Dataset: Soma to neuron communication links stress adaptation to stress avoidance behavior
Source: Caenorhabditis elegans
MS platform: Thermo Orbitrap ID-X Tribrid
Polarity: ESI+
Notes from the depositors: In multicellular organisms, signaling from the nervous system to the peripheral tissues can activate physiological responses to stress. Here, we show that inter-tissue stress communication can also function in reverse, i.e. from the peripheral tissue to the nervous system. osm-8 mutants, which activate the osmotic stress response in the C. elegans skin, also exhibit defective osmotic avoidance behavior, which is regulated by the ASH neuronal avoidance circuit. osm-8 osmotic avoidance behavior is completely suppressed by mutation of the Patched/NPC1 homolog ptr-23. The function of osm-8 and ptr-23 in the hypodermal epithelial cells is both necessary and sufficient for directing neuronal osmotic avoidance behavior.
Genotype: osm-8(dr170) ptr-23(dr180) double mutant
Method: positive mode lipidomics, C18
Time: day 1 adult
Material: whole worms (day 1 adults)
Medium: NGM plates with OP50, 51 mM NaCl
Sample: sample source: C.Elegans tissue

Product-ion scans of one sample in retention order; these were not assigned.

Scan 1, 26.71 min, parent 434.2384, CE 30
65.0006 [610];
74.0962 [731];
88.1119 [1000];
113.0597 [820];
140.8284 [679];
360.8883 [711];
395.2077 [688]

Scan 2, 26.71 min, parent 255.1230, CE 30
51.6966 [861];
71.8858 [972];
74.3249 [940];
138.5852 [1000];
157.3149 [917];
255.1236 [988]

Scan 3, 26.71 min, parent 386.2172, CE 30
72.0111 [287];
88.1120 [1000];
92.2949 [323];
95.7474 [334];
135.5724 [321];
205.5292 [334]

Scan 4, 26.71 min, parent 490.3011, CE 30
62.1152 [529];
67.4218 [551];
74.0967 [641];
81.4727 [548];
88.1119 [1000];
91.8239 [551];
208.4204 [610];
210.0791 [547];
217.3046 [621]

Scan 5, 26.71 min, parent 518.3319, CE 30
56.5102 [824];
88.1117 [974];
94.7524 [781];
127.0399 [840];
149.3368 [889];
162.1306 [842];
175.7799 [1000];
195.3739 [954]

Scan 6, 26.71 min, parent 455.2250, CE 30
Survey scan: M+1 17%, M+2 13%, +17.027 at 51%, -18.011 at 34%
137.6226 [929];
155.5921 [1000];
281.3732 [955]

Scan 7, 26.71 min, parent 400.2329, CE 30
52.6655 [812];
52.9449 [728];
101.5415 [868];
123.4659 [1000];
144.1173 [760];
261.1924 [873];
271.6828 [743]

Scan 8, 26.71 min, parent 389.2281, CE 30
59.0602 [1000];
86.9671 [381];
88.1117 [782];
108.9998 [411];
128.1121 [375];
152.8433 [406]

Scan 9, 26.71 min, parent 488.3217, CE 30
88.1120 [1000];
101.8837 [802];
101.9898 [785];
118.8603 [861];
123.8882 [812];
132.1590 [777];
177.8609 [790];
225.0770 [771];
242.0823 [848];
256.8611 [808];
257.9882 [876];
369.2780 [811];
371.1927 [788];
445.2992 [810]

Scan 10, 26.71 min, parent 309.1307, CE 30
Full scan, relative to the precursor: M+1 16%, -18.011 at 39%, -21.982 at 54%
148.0578 [604];
300.7131 [510];
305.9368 [501];
309.1305 [1000]

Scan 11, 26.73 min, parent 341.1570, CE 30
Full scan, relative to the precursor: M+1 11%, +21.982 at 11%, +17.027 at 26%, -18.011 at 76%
61.0019 [458];
209.0778 [676];
248.9135 [429];
341.1526 [1000]

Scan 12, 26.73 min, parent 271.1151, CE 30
51.4519 [858];
52.0320 [984];
55.7500 [1000];
66.1967 [843];
78.7053 [791];
130.9147 [906];
241.9758 [828]

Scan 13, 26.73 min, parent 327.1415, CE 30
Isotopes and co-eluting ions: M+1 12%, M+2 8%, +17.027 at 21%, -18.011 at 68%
63.7981 [972];
73.6562 [925];
310.1908 [1000]

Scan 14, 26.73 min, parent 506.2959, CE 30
55.3607 [469];
59.0603 [605];
83.2015 [461];
88.1119 [1000];
94.1518 [420];
162.7370 [496];
264.4131 [467];
300.1130 [470]

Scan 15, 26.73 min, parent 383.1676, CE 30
73.6860 [915];
77.9052 [835];
99.5021 [1000];
107.5767 [858];
139.4144 [824];
146.7914 [877];
223.7230 [976]

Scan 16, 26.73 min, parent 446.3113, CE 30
59.0602 [786];
88.1120 [1000];
96.5480 [435];
113.0595 [458];
118.7035 [501]

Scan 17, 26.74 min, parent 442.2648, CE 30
83.2264 [1000];
91.8050 [849];
115.0018 [883];
130.6328 [856];
213.1676 [932]

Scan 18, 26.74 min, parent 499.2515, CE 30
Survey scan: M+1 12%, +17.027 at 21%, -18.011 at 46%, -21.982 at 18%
92.2323 [1000];
123.5439 [949];
368.5100 [905]

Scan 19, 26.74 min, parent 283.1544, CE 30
54.0555 [344];
80.9475 [352];
104.9923 [1000];
206.1973 [398]

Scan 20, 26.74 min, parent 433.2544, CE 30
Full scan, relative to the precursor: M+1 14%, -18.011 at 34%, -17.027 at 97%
53.5281 [283];
54.8238 [274];
59.0604 [1000];
88.1122 [528];
115.0464 [295];
272.6084 [291];
300.4630 [326]

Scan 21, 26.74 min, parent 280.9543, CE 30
104.9920 [1000];
132.9394 [141]

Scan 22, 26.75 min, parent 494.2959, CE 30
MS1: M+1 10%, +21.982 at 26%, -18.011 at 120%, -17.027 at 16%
59.0601 [1000];
60.1761 [724];
290.2280 [900];
452.3446 [852]

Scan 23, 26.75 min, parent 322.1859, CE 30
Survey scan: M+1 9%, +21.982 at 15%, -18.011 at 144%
51.6498 [951];
62.4090 [988];
78.2578 [1000];
146.6243 [993];
211.2673 [960]

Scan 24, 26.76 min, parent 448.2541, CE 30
50.7014 [334];
54.9604 [366];
79.6499 [293];
88.1121 [1000];
113.0599 [409];
113.1935 [330];
133.7748 [349];
292.3833 [367]

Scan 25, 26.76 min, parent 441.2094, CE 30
138.0940 [787];
222.9002 [1000];
241.8984 [786];
316.1038 [852];
367.1082 [984]

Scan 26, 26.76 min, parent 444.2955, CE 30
56.2486 [778];
65.9462 [737];
78.1062 [743];
81.6185 [688];
88.1120 [1000];
103.3496 [944];
144.2021 [846];
254.6323 [806]

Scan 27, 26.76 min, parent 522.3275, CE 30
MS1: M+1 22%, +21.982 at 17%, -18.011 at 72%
93.4873 [1000];
122.4217 [973];
356.6361 [911]

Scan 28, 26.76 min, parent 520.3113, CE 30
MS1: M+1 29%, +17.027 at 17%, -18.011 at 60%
88.1122 [1000];
97.0649 [956];
102.1275 [611];
124.1339 [508];
134.0589 [509];
255.1811 [560];
317.1187 [771];
437.3793 [584];
505.8635 [616]

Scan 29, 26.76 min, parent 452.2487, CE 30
82.9299 [905];
85.4283 [1000];
175.0335 [964];
192.5120 [905]

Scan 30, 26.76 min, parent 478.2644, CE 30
59.0602 [892];
78.7924 [671];
97.0647 [1000];
101.3913 [756];
132.2752 [672];
151.0508 [688];
261.3879 [577]

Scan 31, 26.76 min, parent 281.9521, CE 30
50.7568 [214];
82.9790 [189];
84.2921 [177];
85.2538 [230];
86.7608 [190];
104.9922 [1000];
109.1009 [208];
164.7125 [195];
230.5536 [182]

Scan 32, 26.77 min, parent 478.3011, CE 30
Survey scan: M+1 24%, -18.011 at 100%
68.8222 [678];
68.8274 [655];
77.1853 [643];
88.1120 [891];
97.0650 [1000];
98.2009 [688];
101.0594 [847];
122.2660 [625];
438.6379 [613]

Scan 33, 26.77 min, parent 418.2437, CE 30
54.9844 [510];
59.0604 [713];
88.1118 [1000];
102.1279 [583];
279.2276 [611];
395.2033 [520]

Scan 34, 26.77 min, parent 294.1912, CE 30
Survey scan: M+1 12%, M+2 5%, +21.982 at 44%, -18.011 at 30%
63.5467 [904];
69.9504 [804];
73.9701 [1000]

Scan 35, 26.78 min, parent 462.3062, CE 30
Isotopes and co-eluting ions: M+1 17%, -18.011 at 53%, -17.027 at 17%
55.0275 [411];
88.1121 [1000];
97.0648 [563];
328.7556 [395];
361.4282 [507];
375.8280 [392]

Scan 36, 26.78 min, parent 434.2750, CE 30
59.0602 [815];
73.1025 [436];
88.1121 [1000];
97.0650 [649];
284.8477 [577];
291.1042 [557];
419.2991 [490]

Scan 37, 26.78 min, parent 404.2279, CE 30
59.0605 [522];
68.0215 [325];
87.8977 [331];
88.1118 [1000];
262.0442 [345];
266.2788 [337];
308.6653 [357]

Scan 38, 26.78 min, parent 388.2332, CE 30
52.2863 [275];
54.9389 [238];
59.0603 [310];
60.7564 [229];
73.2385 [244];
88.1120 [1000];
109.7747 [225];
185.6273 [270]

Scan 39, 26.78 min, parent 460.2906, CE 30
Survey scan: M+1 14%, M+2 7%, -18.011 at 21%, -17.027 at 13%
59.0604 [1000];
74.0968 [528];
88.1116 [898];
102.1275 [553];
209.1068 [518];
226.1568 [488];
247.0897 [533]

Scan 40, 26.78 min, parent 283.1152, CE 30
56.7363 [297];
104.9924 [1000];
218.3131 [320];
276.5925 [313];
283.1159 [411]

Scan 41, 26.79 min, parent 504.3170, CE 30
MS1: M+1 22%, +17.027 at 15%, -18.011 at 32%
59.0604 [774];
88.1121 [1000];
89.9137 [642];
194.0612 [533];
363.6907 [573]

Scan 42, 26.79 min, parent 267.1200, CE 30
60.7609 [564];
62.4407 [566];
82.4706 [593];
169.0884 [610];
182.8074 [607];
187.2432 [564];
267.1207 [1000]

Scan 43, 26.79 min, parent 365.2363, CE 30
59.0603 [1000];
70.9823 [657];
89.1048 [605];
104.9918 [622];
293.8278 [572]

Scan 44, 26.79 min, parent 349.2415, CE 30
60.9347 [849];
91.9266 [823];
104.0649 [868];
194.1130 [1000];
269.9551 [917]

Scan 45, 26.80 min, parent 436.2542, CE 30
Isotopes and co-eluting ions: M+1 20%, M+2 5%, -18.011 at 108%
99.0443 [1000];
222.8245 [697];
228.2159 [769];
411.4430 [721]

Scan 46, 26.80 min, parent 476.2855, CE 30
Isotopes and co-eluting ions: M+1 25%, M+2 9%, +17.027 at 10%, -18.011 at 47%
52.3284 [574];
54.4354 [556];
59.0606 [647];
77.6704 [610];
80.2888 [547];
88.1123 [1000];
203.0766 [566]

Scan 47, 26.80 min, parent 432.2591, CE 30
78.0481 [303];
88.1120 [1000];
100.9190 [314];
109.9940 [299];
121.0261 [284];
121.0535 [316]

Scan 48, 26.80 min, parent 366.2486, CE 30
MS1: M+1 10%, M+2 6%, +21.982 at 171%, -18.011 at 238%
62.6033 [992];
64.9152 [1000];
67.3442 [932];
86.5018 [843];
107.9653 [847];
114.4150 [807];
120.6132 [812];
181.0907 [950];
181.5541 [888]

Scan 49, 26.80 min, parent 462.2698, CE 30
59.0604 [514];
88.1120 [1000];
102.1279 [689];
268.7488 [553]

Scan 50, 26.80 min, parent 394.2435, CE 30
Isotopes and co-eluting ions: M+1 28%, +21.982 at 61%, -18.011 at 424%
53.4545 [819];
57.0872 [753];
63.5483 [1000];
78.1748 [896];
326.7179 [863];
343.4931 [821];
355.5973 [804]

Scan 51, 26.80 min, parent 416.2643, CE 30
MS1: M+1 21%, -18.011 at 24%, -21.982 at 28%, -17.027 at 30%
88.1121 [1000];
202.1793 [378];
207.2593 [387];
350.2240 [361]

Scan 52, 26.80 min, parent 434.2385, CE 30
59.0607 [607];
87.8717 [384];
88.1118 [1000];
178.9848 [466];
199.0199 [472]

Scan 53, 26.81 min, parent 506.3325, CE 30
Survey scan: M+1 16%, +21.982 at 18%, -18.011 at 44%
59.0604 [483];
88.1122 [1000];
95.1040 [412];
99.0433 [406];
175.0756 [427];
179.2056 [308]

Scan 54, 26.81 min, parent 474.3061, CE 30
59.0604 [931];
88.1126 [1000];
119.1368 [833];
174.1123 [792]

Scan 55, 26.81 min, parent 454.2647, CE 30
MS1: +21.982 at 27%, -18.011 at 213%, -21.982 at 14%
80.3754 [894];
182.2987 [821];
227.4606 [934];
311.5532 [1000];
401.9762 [827]

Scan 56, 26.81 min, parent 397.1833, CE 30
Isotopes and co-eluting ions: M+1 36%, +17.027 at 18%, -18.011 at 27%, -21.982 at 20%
104.8504 [906];
150.9503 [954];
343.2794 [1000]

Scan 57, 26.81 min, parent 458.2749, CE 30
50.9361 [840];
59.0605 [989];
88.1125 [841];
159.1302 [732];
193.9957 [917];
372.2431 [891];
373.6518 [851];
395.7651 [1000]

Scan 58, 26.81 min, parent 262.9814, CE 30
52.0688 [179];
65.9489 [179];
104.9917 [1000];
187.1169 [164]

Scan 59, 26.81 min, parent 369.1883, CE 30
154.5961 [928];
188.6994 [909];
209.0793 [1000];
348.7008 [864];
369.1832 [944]

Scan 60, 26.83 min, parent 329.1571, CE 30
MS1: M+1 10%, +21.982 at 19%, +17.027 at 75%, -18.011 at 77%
105.9089 [587];
208.1501 [606];
215.1021 [602];
238.9229 [694];
255.1186 [709];
275.7253 [575];
329.1586 [1000]
